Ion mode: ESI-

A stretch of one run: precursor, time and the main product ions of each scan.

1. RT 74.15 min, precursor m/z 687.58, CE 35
641.54   100
642.58   28

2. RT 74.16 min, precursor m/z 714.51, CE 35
255.15   33
256.26   4
277.16   5
279.16   100
280.14   14
452.21   14
453.30   3
667.20   2
668.22   2
699.66   2

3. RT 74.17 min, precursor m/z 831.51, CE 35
241.04   10
255.15   57
277.16   17
296.98   17
391.10   48
392.17   15
413.19   21
553.21   100
554.33   18
571.30   21
575.14   22
711.01   13
728.64   19
783.47   7

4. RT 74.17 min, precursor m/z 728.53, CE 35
253.25   10
267.19   100
268.33   15
281.23   38
282.16   5
295.22   12
478.23   9
479.40   6
659.40   17
660.25   3
668.02   21
681.00   5
709.74   16
710.41   9

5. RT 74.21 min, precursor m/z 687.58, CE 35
641.48   100
642.51   27

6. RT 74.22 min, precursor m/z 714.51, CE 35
255.22   33
256.17   3
277.26   10
279.25   100
280.33   20
434.24   2
452.26   13
453.37   2
476.13   3
534.49   2
667.15   3

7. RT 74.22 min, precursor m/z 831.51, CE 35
241.05   13
255.19   47
277.26   15
296.96   23
391.09   51
413.12   12
553.17   100
554.19   19
571.33   33
572.32   13
575.11   27
711.10   10
728.81   12
762.52   8

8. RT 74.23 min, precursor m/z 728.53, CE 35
253.18   5
267.13   100
268.26   16
281.16   64
282.34   8
295.21   15
478.26   9
492.24   4
659.02   15
660.31   6
668.14   16
681.79   7
709.16   4
710.14   42

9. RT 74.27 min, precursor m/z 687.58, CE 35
641.55   100
642.66   25

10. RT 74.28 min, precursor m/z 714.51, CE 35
255.19   30
256.34   2
277.24   6
279.15   100
280.27   14
452.25   18
534.33   2
699.41   3

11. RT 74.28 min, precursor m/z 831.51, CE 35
241.04   20
255.25   35
277.22   15
296.97   11
391.18   60
392.26   8
413.19   10
553.15   100
554.22   20
571.23   17
575.16   20
728.77   12
782.99   9
816.00   8

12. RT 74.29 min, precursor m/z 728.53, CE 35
253.30   9
267.20   100
268.31   11
281.22   44
282.23   7
295.31   13
478.25   16
479.26   3
592.17   4
659.30   19
660.40   5
668.26   5
709.43   3
710.14   30

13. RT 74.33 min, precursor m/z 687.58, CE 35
641.51   100
642.58   27

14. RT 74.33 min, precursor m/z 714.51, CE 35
255.23   24
256.15   3
277.22   11
278.23   3
279.23   100
280.16   18
452.11   20
453.23   3
534.37   2
699.36   2

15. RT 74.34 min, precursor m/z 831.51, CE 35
241.00   12
255.31   43
277.07   18
297.00   20
391.19   50
413.11   7
553.15   100
554.26   16
571.26   16
575.22   19
729.05   9
769.46   8
783.10   8
785.67   7

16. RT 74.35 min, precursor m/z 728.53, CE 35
253.33   10
267.18   100
268.20   21
281.12   74
282.27   13
295.21   12
478.16   15
525.03   4
659.25   20
660.17   8
668.13   14
709.94   26
710.58   9
711.94   5

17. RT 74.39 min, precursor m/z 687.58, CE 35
641.49   100
642.50   25

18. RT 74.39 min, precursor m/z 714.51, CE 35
255.24   30
256.33   4
277.24   12
279.17   100
280.26   19
452.14   19
453.17   4
476.11   3
667.23   2
669.42   2
671.23   2
699.54   2

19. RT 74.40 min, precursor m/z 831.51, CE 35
241.03   19
255.28   39
277.25   13
296.96   14
391.08   65
392.12   12
553.20   100
554.22   23
571.21   21
572.24   10
575.20   25
728.86   10
784.38   8
786.78   9

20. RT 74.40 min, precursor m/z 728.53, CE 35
253.14   7
267.13   100
268.11   13
281.27   50
295.21   10
445.15   5
464.30   6
478.32   24
659.36   12
660.27   7
667.30   8
668.28   8
680.98   8
709.93   21

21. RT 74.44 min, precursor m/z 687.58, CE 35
641.49   100
642.63   24

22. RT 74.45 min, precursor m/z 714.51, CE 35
255.19   35
256.15   4
277.23   7
279.20   100
280.18   16
452.18   18
453.23   4
476.24   3
534.36   2
668.19   2
699.67   2

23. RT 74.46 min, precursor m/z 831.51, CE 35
241.08   16
255.16   34
277.30   12
297.01   11
391.14   60
392.24   10
553.21   100
554.22   24
571.21   20
572.29   9
575.26   24
576.27   9
577.34   9
728.97   10

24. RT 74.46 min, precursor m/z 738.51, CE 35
277.17   27
278.04   5
279.18   100
280.28   23
474.11   4
476.21   22
477.31   2

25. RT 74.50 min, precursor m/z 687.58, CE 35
641.49   100
642.52   23

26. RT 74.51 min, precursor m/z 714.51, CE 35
255.19   31
256.20   5
277.26   12
279.14   100
280.19   16
452.14   18
453.27   4
461.26   2
667.43   2
668.21   3
699.23   3

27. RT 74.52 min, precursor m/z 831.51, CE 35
241.04   15
255.28   34
277.24   20
296.95   10
391.19   62
392.11   8
414.25   7
553.22   100
554.28   25
571.27   20
575.27   24
576.28   14
728.87   18
783.15   8

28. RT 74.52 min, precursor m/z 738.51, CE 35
277.24   21
278.29   7
279.19   100
280.30   12
476.14   19
477.24   4

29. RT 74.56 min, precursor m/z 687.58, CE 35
641.52   100
642.51   28

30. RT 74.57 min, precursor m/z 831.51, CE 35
240.94   20
255.20   38
277.28   20
297.05   13
391.15   71
392.23   14
553.15   100
554.28   20
571.15   32
575.15   18
662.71   8
682.84   7
728.93   13
815.68   7

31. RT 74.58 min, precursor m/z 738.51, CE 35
277.18   23
278.52   14
279.15   100
280.19   17
474.25   3
476.18   11
477.23   3

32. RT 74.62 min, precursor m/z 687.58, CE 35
641.49   100
642.60   25

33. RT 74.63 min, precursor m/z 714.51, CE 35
255.28   38
256.26   6
277.26   8
279.15   100
280.16   10
452.19   21
453.32   5
476.36   3
667.43   3
669.49   3
699.55   5

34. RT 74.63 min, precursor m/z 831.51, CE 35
241.05   19
255.33   52
277.12   20
296.99   12
391.06   63
392.12   12
413.08   20
553.21   100
554.34   27
571.14   31
575.17   23
576.20   10
710.05   9
728.95   12

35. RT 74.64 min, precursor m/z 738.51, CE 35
277.30   25
278.53   6
279.19   100
280.18   18
281.08   3
475.50   3
476.24   11
668.71   2

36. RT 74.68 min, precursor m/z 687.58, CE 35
641.54   100
642.47   21

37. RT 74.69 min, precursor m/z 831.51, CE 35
240.92   25
255.20   44
277.25   15
297.06   14
391.07   53
413.02   13
553.19   100
554.31   24
571.24   23
575.24   23
577.31   8
710.74   8
728.71   15
784.42   8

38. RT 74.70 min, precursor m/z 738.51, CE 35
277.25   22
279.13   100
280.27   19
458.38   4
476.15   15
477.18   4

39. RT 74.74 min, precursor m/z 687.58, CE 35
641.54   100
642.57   18

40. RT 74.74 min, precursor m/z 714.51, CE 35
255.13   32
256.28   6
277.05   8
279.20   100
280.20   16
452.14   15
453.17   4
476.13   3
669.42   2
699.50   3

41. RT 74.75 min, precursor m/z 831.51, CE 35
240.96   15
255.32   38
256.32   8
277.25   14
296.97   20
391.19   53
392.16   9
413.07   9
553.19   100
554.35   19
571.26   24
575.07   16
728.91   8
769.77   7

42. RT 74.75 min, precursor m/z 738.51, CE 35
277.21   19
278.42   8
279.23   100
280.30   15
458.20   3
475.57   2
476.20   21
477.23   4

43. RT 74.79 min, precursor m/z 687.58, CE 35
641.53   100
642.54   23

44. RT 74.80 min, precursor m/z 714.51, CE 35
255.18   24
256.31   3
277.17   10
279.16   100
280.16   14
452.22   20
453.28   3
476.22   3
477.20   3
668.36   3
669.37   3
699.44   4

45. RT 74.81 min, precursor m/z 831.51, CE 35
241.01   11
255.21   24
277.32   14
296.96   13
391.15   45
413.14   14
553.18   100
554.28   19
571.27   14
574.97   19
593.37   10
711.04   12
728.73   10
769.45   10

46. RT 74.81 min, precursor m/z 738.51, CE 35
277.19   11
278.19   3
279.17   100
280.20   16
476.14   15
477.21   6

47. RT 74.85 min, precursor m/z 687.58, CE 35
641.49   100
642.51   23

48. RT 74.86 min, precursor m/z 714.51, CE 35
255.20   33
256.29   6
277.17   15
279.18   100
280.26   21
434.24   3
452.22   23
453.33   4
459.32   2
461.21   2
667.29   3
668.28   4
671.16   2

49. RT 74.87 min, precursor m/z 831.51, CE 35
241.00   21
255.32   40
256.21   12
277.30   16
297.05   10
391.13   45
392.13   11
413.07   16
553.13   100
554.14   26
571.34   30
575.20   26
728.86   20
783.13   10

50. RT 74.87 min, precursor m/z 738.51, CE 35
277.16   15
279.16   100
280.28   15
476.07   15
477.17   4

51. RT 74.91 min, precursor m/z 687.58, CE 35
641.54   100
642.49   23

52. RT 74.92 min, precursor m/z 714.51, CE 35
255.25   33
256.27   4
277.26   8
279.16   100
280.30   16
452.20   19
667.32   3
699.26   5

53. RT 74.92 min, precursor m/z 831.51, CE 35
241.07   14
255.21   36
277.21   11
296.99   14
391.15   56
392.28   8
413.07   16
553.26   100
554.25   24
571.20   20
575.13   16
727.85   7
729.00   11
769.18   8

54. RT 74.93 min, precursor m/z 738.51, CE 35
277.21   13
279.20   100
280.23   14
458.19   2
476.18   17
477.19   4
504.56   2

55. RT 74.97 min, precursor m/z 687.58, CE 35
641.52   100
642.49   20

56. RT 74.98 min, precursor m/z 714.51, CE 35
255.21   29
256.28   5
277.12   7
279.14   100
280.25   18
452.13   17
453.24   3
666.94   3
667.98   2
669.30   2
699.69   2

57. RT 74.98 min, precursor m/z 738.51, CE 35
277.08   11
278.32   6
279.19   100
280.25   8
474.26   2
476.15   16
477.26   5
670.34   2

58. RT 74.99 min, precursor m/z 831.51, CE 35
241.10   23
255.22   42
277.25   17
297.08   17
391.13   52
392.19   13
413.07   17
553.31   100
554.29   18
571.26   18
575.23   13
577.31   6
728.62   11
775.47   6

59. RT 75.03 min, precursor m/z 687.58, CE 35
641.49   100
642.53   22

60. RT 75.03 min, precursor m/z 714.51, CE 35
255.17   25
256.23   5
277.23   6
278.54   6
279.18   100
280.29   12
452.15   18
453.32   4
476.40   3
667.82   4
699.47   4
